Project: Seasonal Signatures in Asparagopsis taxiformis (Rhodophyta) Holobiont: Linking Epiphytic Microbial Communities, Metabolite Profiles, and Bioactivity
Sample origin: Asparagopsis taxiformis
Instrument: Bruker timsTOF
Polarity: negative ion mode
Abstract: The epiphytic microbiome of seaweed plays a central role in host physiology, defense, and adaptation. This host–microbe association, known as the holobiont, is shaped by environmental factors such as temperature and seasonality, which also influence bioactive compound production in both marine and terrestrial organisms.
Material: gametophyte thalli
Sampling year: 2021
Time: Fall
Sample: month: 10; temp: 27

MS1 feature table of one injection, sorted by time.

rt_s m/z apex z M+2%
413 460.7884 2.1e3 - -
413 417.1324 2.0e3 - -
413 126.9210 1.9e3 - -
413 576.7362 1.7e3 - -
415 457.1252 6.6e3 - -
415 415.0746 6.4e3 - -
415 413.0767 6.0e3 - -
415 207.0299 5.8e3 - -
415 369.1713 5.1e3 - -
415 393.1714 4.3e3 - -
415 682.5870 4.2e3 - -
415 724.4491 4.0e3 - -
415 660.5997 3.9e3 - -
415 726.4468 3.8e3 - -
415 662.5973 3.7e3 - -
415 736.5289 3.6e3 - -
415 748.5177 3.6e3 - -
415 433.1639 3.6e3 - -
415 461.0628 3.5e3 - -
415 670.9730 3.2e3 - -
415 672.9717 3.2e3 - -
415 374.7522 3.2e3 - -
415 402.7469 2.9e3 - -
415 372.7538 2.9e3 - -
415 400.7488 2.3e3 - -
415 395.1511 2.2e3 - -
415 210.8400 2.1e3 - -
415 664.5961 1.8e3 - -
415 640.7275 1.7e3 - -
415 791.5805 1.6e3 - -
415 244.8279 1.4e3 - -
417 293.2123 8.0e3 - -
417 738.6324 5.6e3 - -
417 736.6337 4.9e3 - -
417 676.5930 4.3e3 1 -
417 237.1860 4.2e3 - -
417 351.2209 2.8e3 - -
417 886.3944 2.3e3 - -
417 369.1274 2.0e3 - -
417 523.0968 1.9e3 - -
417 592.0506 1.7e3 - -
419 792.5771 5.0e3 1 59
419 538.5813 4.6e3 - -
419 306.8298 4.6e3 - -
419 540.5796 4.6e3 - -
419 628.7457 3.4e3 - -
419 636.7389 2.8e3 - -
419 318.2178 2.0e3 - -
419 260.8245 2.0e3 - -
419 428.7623 2.0e3 - -
419 542.5780 2.0e3 - -
419 796.5734 1.6e3 - -
419 309.8233 1.2e3 - -
420 305.2155 6.9e3 - -
420 435.1443 6.9e3 1 -
420 304.8321 5.5e3 - -
420 468.7113 4.2e3 - -
420 472.7075 4.0e3 - -
420 317.2132 3.8e3 - -
420 622.6563 3.6e3 - -
420 750.9041 3.3e3 - -
420 624.6548 3.1e3 - -
420 258.8264 2.6e3 - -
420 620.6584 1.6e3 - -
422 241.9473 7.8e3 - -
422 642.7426 6.9e3 1 -
422 532.6925 5.0e3 - -
422 534.6896 4.0e3 - -
422 530.6946 3.8e3 - -
422 337.1840 3.5e3 - -
422 538.7356 3.0e3 - -
422 342.9371 2.7e3 - -
422 274.1812 2.5e3 - -
422 458.6735 2.1e3 - -
422 670.6428 1.8e3 - -
422 648.7398 1.7e3 - -
424 208.9084 2.1e3 - -
426 784.5505 7.4e3 1 -
426 792.5419 6.8e3 - -
426 758.5003 2.7e3 - -
426 783.5537 1.8e3 - -
426 593.0628 1.5e3 - -
427 760.4975 2.6e3 - -
427 756.5019 2.5e3 - -
427 124.9243 1.8e3 - -
427 138.9402 1.4e3 - -
429 640.7295 7.5e3 1 -
429 850.4423 6.8e3 1 -
429 449.1589 6.7e3 - -
429 794.8545 6.3e3 1 96
429 856.4375 5.9e3 - -
429 383.1868 5.8e3 - -
429 429.0900 5.3e3 - -
429 407.1869 5.3e3 - -
429 427.0922 5.2e3 - -
429 447.1795 3.7e3 - -
429 651.3757 3.7e3 - -
429 440.7980 3.3e3 - -
429 475.0776 3.1e3 - -
429 409.1661 3.0e3 - -
